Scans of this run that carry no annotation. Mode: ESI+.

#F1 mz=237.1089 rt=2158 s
66.0648 48
74.9968 46
84.8767 46
89.8616 114
141.8681 48
161.9491 61
166.8553 45
179.0673 999
199.9389 57
202.1880 118
202.8498 54
206.0098 431
206.0968 94
233.1976 53

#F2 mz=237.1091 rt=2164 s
66.9162 40
67.0986 40
87.0425 38
89.8615 88
123.0749 49
124.1223 41
125.1376 51
125.8506 44
133.8437 44
150.1530 48
165.9649 47
167.8107 45
179.0674 999
199.9397 73
202.1888 125
205.9268 81
206.0124 406
206.0981 61
230.1182 53

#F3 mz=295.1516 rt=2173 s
89.8602 47
123.0420 38
133.8441 31
161.9525 36
177.0876 37
195.0988 450
199.9406 38
202.1850 56
206.0132 210
206.0991 31
235.1299 78
237.1091 999
238.1129 63
253.0507 50
273.8189 244
277.2159 56
284.0780 36

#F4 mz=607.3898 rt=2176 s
205.9292 32
206.0145 150
273.8183 156
284.0782 31
495.2649 173
551.3269 999

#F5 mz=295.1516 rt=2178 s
89.8604 53
123.0417 37
161.9511 38
177.0884 34
195.0988 471
199.9396 41
202.1858 51
205.9239 36
206.0094 231
206.0946 31
235.1309 62
237.1091 999
238.1127 103
253.0482 57
264.1047 35
273.8188 261

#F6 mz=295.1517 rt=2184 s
89.8616 51
161.9543 36
177.0887 35
195.0990 402
196.1030 34
199.9449 35
202.1891 37
205.9250 51
206.0114 231
206.0972 45
235.1306 73
237.1093 999
238.1120 69
241.1694 31
273.8186 236
284.0788 33

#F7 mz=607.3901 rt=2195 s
206.0177 84
273.8191 113
495.2649 160
551.3273 999

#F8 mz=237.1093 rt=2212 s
77.8980 56
89.8603 96
96.1075 45
122.0642 53
133.8399 46
140.9227 60
141.0901 63
149.0164 56
179.0677 999
189.8718 58
199.9323 66
202.1862 136
205.9293 79
206.0149 465
206.1012 72
212.7982 53
218.0162 52
231.9959 50
233.9182 68

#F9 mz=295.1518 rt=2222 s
89.8604 50
177.0884 52
195.0991 521
199.9437 34
202.1859 36
205.9333 35
206.0190 211
206.1037 45
235.1298 79
237.1095 999
237.1452 34
238.1127 69
264.1039 39
273.8191 253
277.2146 38
284.0791 53

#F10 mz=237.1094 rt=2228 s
62.0341 44
71.8796 44
72.0429 53
73.9194 46
89.8608 106
92.0792 55
95.1290 49
98.8955 56
135.0652 47
161.9543 72
179.0677 999
180.0711 62
199.9429 69
205.8635 55
205.9297 70
206.0158 468
206.8950 54
233.9798 55

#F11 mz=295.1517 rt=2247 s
88.0821 35
89.8610 55
108.0247 31
136.0430 35
161.9142 33
179.0676 57
181.0841 37
195.0990 535
199.9392 45
202.1871 51
204.2081 33
205.9270 37
206.0016 43
206.0121 268
206.0232 39
206.0981 61
208.9009 35
232.2233 32
235.1303 99
237.1095 999
238.1128 63
253.0473 44
264.1046 49
273.8192 333
274.0918 43
284.0786 44
289.2139 38
291.9095 34

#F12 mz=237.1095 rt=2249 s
55.9084 46
56.9826 58
58.9059 47
69.0639 48
83.9268 50
89.8611 114
90.0238 48
159.8078 52
176.8859 59
179.0677 999
183.1875 53
202.1875 100
206.0143 416
206.1014 71
208.0053 55
220.7679 56
222.0876 50

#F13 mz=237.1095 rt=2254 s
89.8629 91
114.9444 61
161.9476 70
171.0501 50
179.0677 999
185.9673 62
194.0712 48
199.9276 60
199.9343 81
202.1920 120
205.9274 70
206.0123 466
208.0551 50
211.2603 57
218.0045 58

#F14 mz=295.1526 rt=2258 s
89.8645 34
177.0888 52
195.0992 521
202.1955 56
206.0144 198
206.1001 51
211.9686 30
221.1145 39
235.1303 114
237.1095 999
238.1129 83
253.0419 41
264.1034 36
273.8189 233
277.2160 36
284.0804 47

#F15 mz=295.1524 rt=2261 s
89.8628 42
177.0889 65
179.0676 31
195.0991 465
196.1030 30
199.9401 34
202.1908 51
205.9304 38
206.0157 189
226.9515 93
235.1303 97
237.1096 999
238.1128 80
264.1060 35
273.8189 228
284.0794 33

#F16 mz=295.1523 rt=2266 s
89.8609 43
123.0418 39
158.9642 175
177.0885 40
181.0846 35
195.0992 468
199.9275 38
202.1872 39
205.9340 37
206.0199 214
207.0968 39
218.0032 32
221.1145 39
226.9516 507
235.1309 127
236.0982 31
237.1096 999
238.1130 81
271.9566 31
272.2470 30
272.2657 52
272.2910 52
273.0570 44
273.8184 73
284.0797 44

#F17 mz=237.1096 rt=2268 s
69.9562 46
72.8871 53
89.8610 79
123.1417 55
124.0755 53
138.1433 61
159.2087 55
161.9384 68
161.9461 69
170.2191 47
174.8930 53
179.0678 999
193.1852 62
199.9237 72
202.1868 119
205.0102 62
206.0148 486
230.1457 53

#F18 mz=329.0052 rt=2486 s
98.9843 115
174.9921 326
176.9892 145
194.9752 52
195.0876 81
195.1229 38
206.0057 83
251.0001 549
252.0034 95
252.9970 999
273.8191 107

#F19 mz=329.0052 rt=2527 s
98.9841 121
174.9919 329
176.9891 163
194.9747 44
195.0876 74
195.1227 40
206.0122 91
250.9998 580
252.0030 86
252.9968 999
273.8187 95

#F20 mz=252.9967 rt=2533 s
75.0686 35
81.0782 46
89.9155 38
98.9842 999
115.9907 35
118.0973 38
124.1092 41
144.8716 45
149.0446 44
156.9406 37
161.9459 61
168.8453 37
174.1116 38
174.9921 642
175.9880 35
176.9891 717
186.9552 43
194.9751 136
195.0876 301
195.1017 58
195.1230 138
195.1384 86
199.9331 63
202.1768 75
205.9225 77
206.0096 358
206.0962 77
226.8429 43
238.0336 41
242.9002 40
249.1628 35

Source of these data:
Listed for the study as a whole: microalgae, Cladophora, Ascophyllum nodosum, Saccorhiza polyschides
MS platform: LTQ Orbitrap
Preparation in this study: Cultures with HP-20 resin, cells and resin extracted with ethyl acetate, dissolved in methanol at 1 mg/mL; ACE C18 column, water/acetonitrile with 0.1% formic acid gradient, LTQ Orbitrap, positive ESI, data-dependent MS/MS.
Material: microalgal culture extract
Strain: CCAP 927-1
Extract: ethyl acetate
Dataset: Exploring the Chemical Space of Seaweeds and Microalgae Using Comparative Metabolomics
